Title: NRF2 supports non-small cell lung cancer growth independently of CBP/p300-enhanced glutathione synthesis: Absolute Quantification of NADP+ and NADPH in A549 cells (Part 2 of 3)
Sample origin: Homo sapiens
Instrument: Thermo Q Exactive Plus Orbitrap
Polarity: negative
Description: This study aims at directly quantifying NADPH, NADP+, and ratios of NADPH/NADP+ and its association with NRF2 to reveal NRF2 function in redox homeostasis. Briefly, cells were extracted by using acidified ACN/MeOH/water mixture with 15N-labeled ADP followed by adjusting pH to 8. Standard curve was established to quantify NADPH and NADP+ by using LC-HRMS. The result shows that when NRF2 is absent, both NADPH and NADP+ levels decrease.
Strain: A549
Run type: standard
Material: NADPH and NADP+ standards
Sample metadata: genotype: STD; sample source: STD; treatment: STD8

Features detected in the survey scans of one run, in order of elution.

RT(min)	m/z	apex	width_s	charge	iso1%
4.49	76.970	3.4e5	4	-	-
4.49	60.019	7.9e4	3	-	-
4.49	232.913	3.2e4	2	-	-
4.50	94.981	1.1e6	3	-	-
4.50	173.962	3.8e4	10	-	-
4.50	197.009	3.2e4	14	-	-
4.51	156.944	1.3e6	4	-	-
4.51	61.988	9.7e5	2	-	-
4.51	132.982	3.5e5	8	-	-
4.53	194.940	3.7e4	76	-	-
4.55	172.951	7.4e4	4	-	-
4.55	402.081	2.6e4	14	-	-
4.55	156.944	1.3e6	4	-	-
4.55	94.981	1.1e6	3	-	-
4.55	172.966	8.8e4	20	-	-
4.56	141.012	2.6e5	14	-	-
4.57	143.021	2.9e5	6	-	-
4.58	76.970	3.2e5	2	-	-
4.59	132.982	3.0e5	1	-	-
4.59	141.012	2.9e5	9	-	-
4.59	154.941	1.4e5	20	-	-
4.59	68.996	1.2e5	32	-	-
4.59	216.985	3.6e4	11	-	-
4.60	528.976	2.9e4	5	-	-
4.60	96.978	3.2e4	103	-	-
4.62	156.944	1.1e6	2	-	-
4.62	76.970	3.2e5	3	-	-
4.62	142.020	1.5e6	3	-	-
4.62	431.007	4.3e5	4	1	12
4.62	172.950	9.0e4	10	-	-
4.62	452.989	7.0e4	3	-	-
4.63	141.028	4.1e4	9	-	-
4.63	217.023	3.3e4	8	-	-
4.63	232.937	3.3e4	8	-	-
4.63	296.941	3.2e4	29	-	-
4.64	76.970	3.2e5	2	-	-
4.64	94.981	1.2e6	8	-	-
4.64	61.988	9.7e5	6	-	-
4.65	240.066	2.8e4	5	-	-
4.67	61.021	6.0e4	2	-	-
4.67	328.047	7.1e5	4	1	18
4.67	62.022	7.8e4	93	-	-
4.68	156.944	1.2e6	3	-	-
4.68	284.057	1.0e5	4	1	17
4.68	78.959	4.4e4	32	-	-
4.69	338.895	4.3e4	121	-	-
4.69	172.951	9.1e4	12	-	-
4.69	232.913	3.2e4	2	-	-
4.70	156.944	1.2e6	2	-	-
4.70	141.012	2.9e5	6	-	-
4.70	60.020	6.7e4	4	-	-
4.70	216.985	3.7e4	6	-	-
4.71	142.020	1.5e6	6	-	-
4.71	76.970	3.1e5	4	-	-
4.73	154.941	1.4e5	12	-	-
4.74	173.962	3.7e4	14	-	-
4.74	243.034	3.3e4	3	-	-
4.75	61.988	1.0e6	6	-	-
4.75	155.002	4.1e5	4	-	-
4.75	157.951	3.4e4	30	-	-
4.75	254.907	4.3e4	109	-	-
4.76	76.970	3.1e5	4	-	-
4.76	155.951	3.3e4	15	-	-
4.76	175.043	9.8e5	27	-	-
4.77	132.982	3.6e5	12	-	-
4.77	143.021	2.9e5	3	-	-
4.77	68.996	1.1e5	7	-	-
4.77	574.994	3.3e4	10	-	-
4.77	260.918	2.8e4	14	-	-
4.79	232.937	3.2e4	24	-	-
4.79	343.046	5.8e5	5	-	-
4.79	143.021	2.9e5	7	-	-
4.79	299.056	7.8e4	5	1	24
4.79	314.928	6.9e4	95	-	-
4.79	329.050	5.3e4	4	-	-
4.80	94.981	1.2e6	3	-	-
4.80	61.988	1.0e6	3	-	-
4.80	141.001	2.6e4	13	-	-
4.81	344.049	1.0e5	5	-	-
4.81	141.035	3.5e4	3	-	-
4.81	154.960	2.7e4	6	-	-
4.82	154.942	1.4e5	6	-	-
4.82	172.951	8.6e4	10	-	-
4.82	141.030	3.1e4	10	-	-
4.82	216.983	3.0e4	3	-	-
4.83	94.981	1.2e6	2	-	-
4.83	132.982	3.5e5	3	-	-
4.83	172.970	2.7e4	2	-	-
4.85	156.944	1.2e6	8	-	-
4.85	141.012	3.0e5	13	-	-
4.88	142.020	1.5e6	2	-	-
4.88	172.951	9.4e4	10	-	-
4.88	60.020	4.1e4	2	-	-
4.88	172.968	3.3e4	3	-	-
4.89	94.981	1.2e6	6	-	-
4.90	376.045	2.8e4	8	-	-
4.91	76.970	3.4e5	3	-	-
4.92	175.043	9.6e5	6	-	-
4.92	154.942	1.3e5	7	-	-
4.92	158.941	3.0e4	47	-	-
